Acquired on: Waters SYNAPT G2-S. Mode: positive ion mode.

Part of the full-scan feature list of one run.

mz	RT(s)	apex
155.9868	270	3.5e3
125.0962	270	1.9e3
255.1195	278	1.4e4
130.9666	283	2.3e3
126.9718	287	1.8e3
208.9433	290	3.1e3
151.9223	290	2.4e3
137.9877	295	8.1e3
190.9329	295	7.5e3
250.8993	303	2.1e3
192.9483	306	1.8e3
152.0166	314	5.0e4
233.1144	314	8.7e3
195.9118	326	8.1e3
268.9096	326	6.4e3
755.3658	331	7.8e3
755.1133	331	4.9e3
245.8938	331	2.9e3
755.8635	331	2.8e3
236.9381	339	2.6e3
714.8601	346	3.9e3
233.0781	346	2.7e3
112.9561	346	2.2e3
714.7059	351	3.0e3
612.8850	351	2.0e3
715.0292	359	4.9e3
715.3581	359	2.7e3
748.2480	362	7.6e3
748.1246	362	4.0e3
748.4980	367	7.9e3
823.8531	371	4.0e3
769.3793	371	2.9e3
847.6886	374	1.7e4
849.8293	374	1.3e4
848.5577	374	1.3e4
848.2809	374	1.3e4
848.4648	374	1.2e4
848.3249	374	9.9e3
849.2718	374	8.5e3
810.9642	374	8.3e3
811.0482	374	7.2e3
813.5776	374	7.1e3
849.2363	374	7.1e3
812.8827	374	7.0e3
849.3731	374	7.0e3
849.5442	374	6.9e3
810.9143	374	6.8e3
849.4192	374	6.3e3
811.5746	374	6.1e3
849.0160	374	6.1e3
847.0021	374	5.9e3
812.7894	374	5.9e3
810.4876	374	4.7e3
777.1746	374	4.6e3
848.1036	374	3.8e3
812.2700	374	3.1e3
780.3894	374	2.7e3
824.4079	374	2.0e3
269.1347	379	1.2e5
229.1426	379	3.3e4
813.6642	379	5.2e3
813.8328	379	3.9e3
813.0132	379	3.2e3
812.4031	379	3.0e3
814.1287	379	2.9e3
848.7070	379	2.8e3
846.9776	379	2.3e3
849.1341	379	2.3e3
848.5705	383	2.0e3
183.9885	396	2.4e3
235.1301	400	2.9e3
140.0682	400	2.1e3
673.2268	404	9.1e3
849.5471	404	4.6e3
291.1556	408	6.0e3
213.1456	420	1.5e4
273.1454	420	3.3e3
433.2566	429	3.0e3
261.1093	432	2.1e4
167.9936	437	8.9e3
506.3028	441	3.1e3
277.1403	441	2.9e3
288.2890	446	1.0e5
250.1773	446	5.8e4
257.1740	449	1.3e4
535.3235	449	4.4e3
557.3366	449	3.4e3
579.3503	449	3.4e3
513.3105	449	3.3e3
623.3758	449	3.1e3
289.1762	449	2.8e3
171.1009	449	1.9e3
304.2839	454	9.2e4
244.2629	454	3.5e4
286.2732	458	2.3e4
268.2626	458	2.2e4
302.2679	458	1.2e4
100.9571	458	4.0e3
520.3195	461	4.3e3
316.3199	466	5.3e4
